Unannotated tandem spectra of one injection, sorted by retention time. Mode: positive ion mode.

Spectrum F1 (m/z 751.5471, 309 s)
strong (>30%): 751.5512 383.3307
medium (5-30%): 734.5521 384.3330 369.3440
weak (<5%): 715.5258 691.4010 369.3615 381.2897 367.2127 331.1926 384.3673 368.3291 367.3323

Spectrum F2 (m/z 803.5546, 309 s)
strong (>30%): 785.5875
medium (5-30%): 184.0741
weak (<5%): 185.0770

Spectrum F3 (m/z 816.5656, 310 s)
strong (>30%): 816.5744
medium (5-30%): 798.6002 184.0733 756.5491
weak (<5%): 798.5626 369.3520 756.5168 219.1732 756.5936 799.5746 798.5416 781.5923 429.3773 413.1858

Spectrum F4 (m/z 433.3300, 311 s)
strong (>30%): 341.1765 149.0235 416.2154 127.1488 360.1905 416.2643 119.0870
medium (5-30%): 120.0860 71.0873 57.0742 317.1750 293.1776 289.2015 85.1065

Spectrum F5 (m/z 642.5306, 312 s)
strong (>30%): 507.4038 642.5238 467.3724 589.4876 313.2777
medium (5-30%): 607.4888 369.3535 351.2536
weak (<5%): 571.4560 269.1758 625.4126 369.2519 368.2448 625.3307

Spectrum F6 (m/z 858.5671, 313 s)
strong (>30%): 858.5701 800.5823
medium (5-30%): 840.5557 184.0736
weak (<5%): 826.5970 641.5190 765.5131 824.5811 799.5017 641.5013 675.5459

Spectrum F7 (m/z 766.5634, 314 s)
strong (>30%): 766.5611 383.3300
medium (5-30%): 749.5374 731.5358 369.3513 748.5361 713.5205 367.3386
weak (<5%): 437.3275 184.0736 706.4427 607.4143 517.4265 605.4700

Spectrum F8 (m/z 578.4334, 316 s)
strong (>30%): 578.4382 385.3387
medium (5-30%): 367.3403 537.3951 59.0614 159.1183 543.4281
weak (<5%): 543.4537 527.2473 99.0461

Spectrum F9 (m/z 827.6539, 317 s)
strong (>30%): 809.5861
medium (5-30%): 184.0735
weak (<5%): 185.0768

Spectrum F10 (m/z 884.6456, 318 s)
strong (>30%): 808.5837 826.5956 884.6403
medium (5-30%): 184.0737
weak (<5%): 866.5728 849.5814 824.5688 866.5364

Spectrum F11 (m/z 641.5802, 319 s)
strong (>30%): 641.5797 606.4792
medium (5-30%): 370.3559 624.3251 59.0623 294.2108 293.2091 367.2447 369.3595 314.2822
weak (<5%): 368.2516 313.2755 624.5074 624.4036

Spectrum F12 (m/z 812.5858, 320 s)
strong (>30%): 812.5879 794.5686
medium (5-30%): 184.0735

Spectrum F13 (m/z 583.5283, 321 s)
strong (>30%): 283.2636 265.2512 565.5151 529.4907
medium (5-30%): 219.1740 247.2425 384.3333 529.5226 547.5208 523.3360 547.4990 121.1050 283.2846 223.2440

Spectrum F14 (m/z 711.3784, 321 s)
strong (>30%): 655.3117 637.3021
medium (5-30%): 581.2343 711.3739 449.1498 651.1318 403.1800 385.1685 285.1269 59.0638 431.1431 393.0851 431.1280
weak (<5%): 371.2005

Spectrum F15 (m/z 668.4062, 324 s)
strong (>30%): 651.3804 595.3198 493.3896
medium (5-30%): 533.4235 668.4106 615.4969 633.5083 231.0779 159.0805 253.1194 539.2463 339.2888 309.1851 483.1864

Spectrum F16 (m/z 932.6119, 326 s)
strong (>30%): 932.6124
medium (5-30%): 872.5363
weak (<5%): 897.6172 870.5403 507.4079 915.5754 879.6358 914.6640 879.6755 603.4243 567.4081 184.0745 747.3645 645.4597

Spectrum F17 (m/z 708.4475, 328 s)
strong (>30%): 708.4491
medium (5-30%): 88.1135 621.3375 632.3375 369.3488
weak (<5%): 691.4930 673.4774 184.0801 525.5082 415.1978 691.5282 672.3452 433.1562 259.2135

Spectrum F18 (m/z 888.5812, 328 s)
strong (>30%): 888.5854
medium (5-30%): 800.4836 871.6115 857.5599 835.6342 853.6133
weak (<5%): 871.5281 59.0638 829.4763 800.5399 852.5457 829.4905 801.6006 184.0766

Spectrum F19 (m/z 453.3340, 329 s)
strong (>30%): 453.3344
medium (5-30%): 187.0373 435.3806
weak (<5%): 88.1131 417.3690 239.1464 435.4079 420.3643 173.0401

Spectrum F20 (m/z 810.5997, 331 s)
strong (>30%): 810.5949 792.5901
medium (5-30%): 184.0737
weak (<5%): 369.3502 775.5530 793.5671 775.5798

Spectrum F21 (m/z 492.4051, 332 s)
strong (>30%): 102.1287 475.3006 363.1738 492.4079 419.2367 307.1073
medium (5-30%): 251.0402 251.0575
weak (<5%): 429.3662 279.2130 100.1072 325.2200

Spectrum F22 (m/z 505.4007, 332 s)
strong (>30%): 470.3724 505.3956 59.0626
medium (5-30%): 118.0375

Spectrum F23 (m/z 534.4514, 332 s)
strong (>30%): 88.1142 534.4536
medium (5-30%): 419.2273 517.3365 475.2874 397.0478
weak (<5%): 415.0595 517.4296 517.4745 517.2081 88.0789 517.3597 439.1437 307.1123

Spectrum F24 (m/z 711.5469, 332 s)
strong (>30%): 711.5369
medium (5-30%): 652.4658 528.4869
weak (<5%): 528.4642 383.3318 59.0620 651.1508 614.4680 369.3501 321.2568 651.4818 413.2558 651.3369 399.3210

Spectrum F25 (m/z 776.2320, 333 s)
strong (>30%): 776.2310 371.1010 355.0703
medium (5-30%): 445.1192 429.0902 741.1937 503.1080 341.0180 281.0514 223.0634 297.0832 519.1392
weak (<5%): 267.0016 299.0623

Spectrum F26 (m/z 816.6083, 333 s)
strong (>30%): 798.5951 184.0741
medium (5-30%): 219.1731 220.1774 233.1903 799.5294
weak (<5%): 234.1978 369.3486 362.1701 581.3307 363.1648 799.5917

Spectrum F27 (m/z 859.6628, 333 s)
strong (>30%): 859.6577 413.2655
medium (5-30%): 184.0727 841.5641
weak (<5%): 469.3625 469.3299 799.5170 797.5090 801.5823 856.8503 841.6552 842.5787 800.5031 474.2141

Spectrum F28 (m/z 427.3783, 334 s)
strong (>30%): 185.1172 139.1113 203.1267 315.2514
medium (5-30%): 185.1374 409.2652 410.3981 111.1159 410.4224 343.2005
weak (<5%): 121.1006

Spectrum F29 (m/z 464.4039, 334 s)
strong (>30%): 429.3739
medium (5-30%): 447.3483 165.0910 149.0238
weak (<5%): 289.1783 141.1643 163.1125 85.1020

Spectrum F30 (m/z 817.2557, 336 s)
strong (>30%): 817.2625 730.5416
medium (5-30%): 219.1742 799.6034 800.5178 184.0745 179.1078 59.0623 744.4525 564.3369 632.3384
weak (<5%): 757.5201 799.6337 688.3856

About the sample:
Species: Rattus norvegicus
Method: reversed phase LC-QTOF
Feeding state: Fed
Time: 52 weeks of diet
Material: plasma
Treatment: caloric restriction 40%
Genotype: low capacity runner
Data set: Metabolomics Workbench ST000758 - GNPS - Effects of caloric restriction in HCR/LCR rats
